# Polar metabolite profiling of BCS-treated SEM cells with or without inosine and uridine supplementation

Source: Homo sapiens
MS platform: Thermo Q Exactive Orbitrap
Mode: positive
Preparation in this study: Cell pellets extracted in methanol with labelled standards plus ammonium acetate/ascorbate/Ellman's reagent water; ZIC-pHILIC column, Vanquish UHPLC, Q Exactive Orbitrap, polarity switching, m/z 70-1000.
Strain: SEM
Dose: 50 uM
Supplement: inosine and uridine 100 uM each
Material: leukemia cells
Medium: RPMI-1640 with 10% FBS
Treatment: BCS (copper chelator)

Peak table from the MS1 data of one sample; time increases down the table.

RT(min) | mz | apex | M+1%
7.46 | 175.072 | 2.6e5 | -
7.46 | 123.100 | 2.1e5 | -
7.46 | 71.073 | 1.9e5 | -
7.46 | 176.092 | 1.8e5 | -
7.46 | 166.062 | 1.8e5 | -
7.46 | 292.071 | 1.6e5 | -
7.48 | 258.081 | 4.1e5 | -
7.48 | 258.132 | 3.9e5 | -
7.48 | 132.056 | 3.6e5 | -
7.48 | 294.109 | 2.4e5 | -
7.48 | 311.108 | 1.7e5 | -
7.48 | 246.061 | 1.6e5 | -
7.48 | 123.092 | 1.6e5 | -
7.48 | 153.091 | 1.3e5 | -
7.50 | 132.107 | 7.6e5 | -
7.50 | 411.120 | 7.3e5 | -
7.50 | 258.223 | 7.2e5 | -
7.50 | 258.002 | 6.1e5 | -
7.50 | 332.094 | 5.2e5 | -
7.50 | 394.134 | 3.5e5 | -
7.50 | 499.215 | 3.1e5 | -
7.50 | 430.127 | 2.7e5 | -
7.50 | 306.263 | 2.0e5 | -
7.50 | 283.109 | 2.0e5 | -
7.50 | 95.060 | 1.8e5 | -
7.50 | 565.998 | 1.5e5 | -
7.50 | 120.044 | 1.2e5 | -
7.52 | 257.998 | 8.1e5 | -
7.52 | 284.106 | 7.9e5 | -
7.52 | 133.063 | 6.8e5 | -
7.52 | 402.132 | 4.0e5 | -
7.52 | 133.073 | 3.2e5 | -
7.52 | 156.077 | 2.4e5 | -
7.52 | 132.049 | 2.0e5 | -
7.52 | 132.116 | 1.9e5 | -
7.52 | 291.051 | 1.8e5 | -
7.54 | 83.060 | 7.1e5 | -
7.54 | 274.091 | 6.0e5 | -
7.54 | 84.044 | 4.8e5 | -
7.54 | 98.984 | 4.3e5 | -
7.54 | 438.378 | 2.6e5 | -
7.56 | 310.112 | 7.3e5 | -
7.56 | 375.091 | 5.4e5 | -
7.56 | 458.122 | 4.7e5 | -
7.56 | 194.084 | 3.1e5 | -
7.56 | 722.507 | 3.0e5 | -
7.56 | 441.130 | 2.8e5 | -
7.56 | 440.060 | 2.7e5 | -
7.56 | 102.091 | 2.7e5 | -
7.56 | 292.102 | 2.5e5 | -
7.56 | 620.435 | 2.3e5 | -
7.56 | 290.134 | 2.2e5 | -
7.56 | 118.122 | 2.2e5 | -
7.56 | 114.066 | 2.1e5 | -
7.56 | 209.153 | 1.8e5 | -
7.56 | 230.175 | 1.7e5 | -
7.56 | 214.099 | 1.7e5 | -
7.56 | 315.069 | 1.7e5 | -
7.58 | 442.127 | 7.0e5 | -
7.58 | 361.086 | 5.5e5 | -
7.58 | 336.325 | 4.3e5 | -
7.58 | 212.164 | 3.5e5 | -
7.58 | 405.208 | 2.8e5 | -
7.58 | 142.050 | 2.6e5 | -
7.58 | 397.044 | 2.5e5 | -
7.58 | 189.196 | 2.4e5 | -
7.58 | 452.044 | 2.3e5 | -
7.58 | 219.057 | 2.2e5 | -
7.58 | 164.143 | 1.9e5 | -
7.58 | 168.069 | 1.5e5 | -
7.60 | 203.055 | 7.9e5 | -
7.60 | 312.092 | 6.1e5 | -
7.60 | 268.102 | 5.2e5 | -
7.60 | 662.059 | 5.0e5 | -
7.60 | 208.081 | 3.2e5 | -
7.60 | 688.111 | 3.0e5 | -
7.60 | 248.040 | 2.7e5 | -
7.60 | 398.128 | 2.5e5 | -
7.60 | 444.134 | 2.4e5 | -
7.60 | 238.092 | 1.9e5 | -
7.60 | 297.057 | 1.9e5 | -
7.60 | 380.118 | 1.9e5 | -
7.60 | 387.089 | 1.7e5 | -
7.60 | 124.039 | 1.7e5 | -
7.60 | 79.006 | 1.5e5 | -
7.60 | 416.001 | 1.4e5 | -
7.60 | 125.090 | 1.1e5 | -
7.62 | 143.034 | 6.7e5 | -
7.62 | 716.059 | 6.1e5 | -
7.62 | 721.053 | 5.9e5 | -
7.62 | 231.047 | 5.4e5 | -
7.62 | 276.195 | 5.0e5 | -
7.62 | 333.569 | 4.8e5 | -
7.62 | 191.055 | 4.8e5 | -
7.62 | 239.139 | 4.3e5 | -
7.62 | 371.041 | 4.3e5 | -
7.62 | 218.066 | 4.0e5 | -
7.62 | 286.113 | 3.9e5 | -
7.62 | 253.091 | 3.7e5 | -
7.62 | 118.050 | 3.3e5 | -
